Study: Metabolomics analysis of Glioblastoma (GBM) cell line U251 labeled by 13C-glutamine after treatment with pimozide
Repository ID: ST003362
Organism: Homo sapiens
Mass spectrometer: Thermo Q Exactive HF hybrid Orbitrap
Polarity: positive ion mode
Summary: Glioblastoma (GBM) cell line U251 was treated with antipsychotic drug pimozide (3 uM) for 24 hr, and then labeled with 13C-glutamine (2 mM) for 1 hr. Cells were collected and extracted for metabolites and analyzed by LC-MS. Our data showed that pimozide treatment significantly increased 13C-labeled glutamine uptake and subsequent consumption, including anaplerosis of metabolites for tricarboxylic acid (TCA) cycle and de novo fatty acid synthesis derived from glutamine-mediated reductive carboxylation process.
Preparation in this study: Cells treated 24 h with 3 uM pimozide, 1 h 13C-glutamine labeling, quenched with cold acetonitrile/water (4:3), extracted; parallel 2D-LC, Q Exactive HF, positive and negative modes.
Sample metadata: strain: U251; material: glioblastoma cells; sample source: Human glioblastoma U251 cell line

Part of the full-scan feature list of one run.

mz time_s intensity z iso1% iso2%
351.213 1227 3.4e5 1 17 -
355.245 1227 2.7e5 1 18 -
350.289 1227 2.7e5 1 21 -
312.362 1227 2.3e5 1 24 -
346.258 1227 1.6e5 - - -
329.231 1227 1.5e5 1 20 -
311.219 1228 2.4e5 1 17 -
524.371 1228 1.4e5 - - -
302.211 1230 1.4e5 1 20 -
369.124 1231 5.3e5 1 23 -
386.151 1231 2.4e5 1 23 -
414.182 1231 1.4e5 1 27 -
322.294 1234 2.1e5 1 23 -
283.224 1234 1.9e5 1 18 -
113.096 1236 1.7e5 - - -
371.315 1236 1.5e5 - - -
328.263 1238 7.7e5 1 27 -
283.263 1238 2.1e5 1 18 -
305.245 1238 1.4e5 1 17 -
228.232 1238 8.0e5 - - -
74.060 1238 2.2e5 - - -
370.294 1238 6.6e5 1 17 -
375.250 1238 1.6e5 - - -
414.321 1239 1.8e5 - - -
331.224 1239 1.7e5 1 18 -
524.371 1242 1.1e6 1 29 6
425.214 1242 4.4e5 1 23 6
403.232 1242 2.4e5 1 22 -
546.353 1242 1.9e5 1 36 -
339.288 1242 1.4e5 1 23 -
507.368 1246 1.3e5 2 65 -
485.355 1247 1.9e5 2 57 -
463.342 1249 2.5e5 - - -
441.328 1250 2.6e5 2 50 -
419.315 1252 2.2e5 - - -
292.284 1253 1.8e5 - - -
107.070 1253 1.6e5 - - -
629.193 1254 1.4e5 - - -
628.192 1254 2.4e5 - - -
644.493 1257 1.9e5 1 39 -
